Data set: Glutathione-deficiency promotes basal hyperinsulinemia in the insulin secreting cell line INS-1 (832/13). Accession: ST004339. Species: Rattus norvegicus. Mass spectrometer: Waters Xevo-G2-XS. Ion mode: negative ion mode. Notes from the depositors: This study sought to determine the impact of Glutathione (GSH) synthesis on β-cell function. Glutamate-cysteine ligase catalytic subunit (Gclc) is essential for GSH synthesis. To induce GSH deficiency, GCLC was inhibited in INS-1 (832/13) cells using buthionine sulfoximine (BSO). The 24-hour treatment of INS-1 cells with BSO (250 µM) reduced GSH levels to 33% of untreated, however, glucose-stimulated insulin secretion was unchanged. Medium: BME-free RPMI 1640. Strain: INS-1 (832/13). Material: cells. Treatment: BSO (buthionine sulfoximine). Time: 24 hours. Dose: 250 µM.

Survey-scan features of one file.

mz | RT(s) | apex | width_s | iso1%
293.098 | 381 | 1.6e4 | 3 | -
642.248 | 381 | 1.3e4 | 2 | 16
324.093 | 381 | 1.3e4 | 3 | -
641.243 | 381 | 1.0e4 | 2 | -
176.055 | 382 | 1.6e4 | 5 | 9
435.126 | 382 | 1.1e4 | 3 | 25
596.203 | 382 | 9.3e3 | 3 | 27
406.127 | 382 | 4.9e3 | 3 | -
280.101 | 382 | 5.3e4 | 3 | 25
500.197 | 382 | 3.5e4 | 2 | 22
245.076 | 382 | 1.4e4 | 2 | -
259.093 | 382 | 1.0e4 | 8 | -
104.034 | 382 | 7.7e3 | 6 | -
228.048 | 382 | 5.0e3 | 5 | -
168.026 | 382 | 4.6e4 | 5 | 6
380.058 | 382 | 2.0e4 | 5 | 16
244.061 | 382 | 6.1e3 | 2 | -
550.060 | 382 | 5.4e3 | 5 | 23
337.061 | 382 | 2.7e4 | 4 | 11
146.381 | 382 | 2.4e4 | 2 | -
241.083 | 382 | 1.3e4 | 3 | -
528.077 | 382 | 5.3e3 | 5 | 24
146.846 | 383 | 5.6e4 | 2 | -
151.061 | 383 | 4.0e4 | 3 | -
148.048 | 383 | 3.4e4 | 3 | -
128.296 | 383 | 3.2e4 | 2 | -
359.044 | 383 | 1.8e4 | 5 | -
317.045 | 383 | 1.3e4 | 1 | -
133.050 | 383 | 1.2e4 | 3 | -
586.173 | 383 | 9.7e3 | 3 | 33
331.054 | 383 | 7.4e3 | 3 | -
149.054 | 383 | 6.9e3 | 2 | -
206.012 | 383 | 6.6e3 | 3 | -
200.057 | 383 | 5.6e3 | 4 | -
150.057 | 383 | 5.4e3 | 4 | -
369.140 | 383 | 5.3e3 | 3 | 23
311.168 | 383 | 4.9e3 | 10 | -
325.184 | 383 | 1.3e4 | 9 | -
427.146 | 383 | 8.5e3 | 3 | -
407.165 | 383 | 8.1e3 | 3 | -
401.204 | 383 | 7.7e3 | 2 | -
186.075 | 383 | 6.3e3 | 3 | -
445.369 | 383 | 5.4e4 | 2 | -
290.088 | 383 | 2.2e4 | 3 | 19
445.540 | 383 | 1.2e4 | 2 | 16
246.097 | 383 | 1.1e4 | 3 | -
349.070 | 383 | 9.1e3 | 3 | -
563.256 | 384 | 5.9e4 | 2 | 22
170.046 | 384 | 5.3e4 | 2 | 8
264.110 | 384 | 5.3e4 | 3 | 10
180.086 | 384 | 4.1e4 | 3 | 6
307.432 | 384 | 2.1e4 | 2 | -
263.123 | 384 | 2.0e4 | 3 | -
144.065 | 384 | 1.4e4 | 2 | -
126.054 | 384 | 6.3e3 | 3 | -
1030.028 | 384 | 5.3e3 | 3 | 112
476.148 | 384 | 4.2e4 | 3 | 23
399.105 | 384 | 4.0e4 | 2 | -
545.212 | 384 | 2.1e4 | 5 | 23
637.218 | 384 | 1.4e4 | 2 | 28
143.082 | 384 | 1.1e4 | 3 | -
498.131 | 384 | 1.0e4 | 3 | 22
434.993 | 384 | 5.6e3 | 7 | 20
174.040 | 384 | 7.4e4 | 3 | 6
275.086 | 384 | 1.4e4 | 3 | 12
405.162 | 384 | 9.9e3 | 2 | -
130.048 | 384 | 8.3e3 | 2 | -
391.095 | 385 | 4.2e4 | 2 | 12
275.090 | 385 | 1.4e4 | 3 | -
424.577 | 385 | 9.2e3 | 3 | 35
305.098 | 385 | 7.3e3 | 4 | -
850.164 | 385 | 6.3e3 | 3 | 35
333.057 | 385 | 5.7e3 | 4 | -
116.034 | 385 | 1.3e4 | 2 | 6
232.063 | 385 | 3.2e4 | 2 | 19
195.046 | 385 | 7.4e3 | 3 | -
406.125 | 385 | 5.7e3 | 2 | -
367.103 | 386 | 2.0e4 | 3 | -
373.134 | 386 | 5.4e3 | 3 | -
301.064 | 387 | 2.0e4 | 2 | 13
214.071 | 387 | 1.3e4 | 7 | -
471.266 | 387 | 8.3e3 | 3 | 26
257.077 | 387 | 7.4e4 | 2 | -
784.150 | 387 | 3.2e4 | 2 | 29
267.110 | 387 | 1.9e4 | 2 | -
239.068 | 387 | 8.0e3 | 3 | -
462.134 | 387 | 7.8e3 | 4 | 22
293.098 | 387 | 1.4e4 | 3 | -
294.082 | 388 | 4.8e4 | 3 | 10
531.241 | 388 | 8.2e4 | 2 | 18
448.112 | 388 | 5.3e4 | 7 | -
114.018 | 388 | 4.4e4 | 3 | -
132.295 | 388 | 4.2e4 | 3 | -
132.790 | 388 | 9.3e3 | 2 | -
331.012 | 388 | 9.0e3 | 5 | -
136.042 | 388 | 7.8e3 | 3 | -
309.030 | 388 | 1.3e4 | 4 | 12
280.105 | 389 | 1.3e4 | 4 | -
320.985 | 389 | 7.3e3 | 5 | 20
154.011 | 389 | 6.9e3 | 9 | -
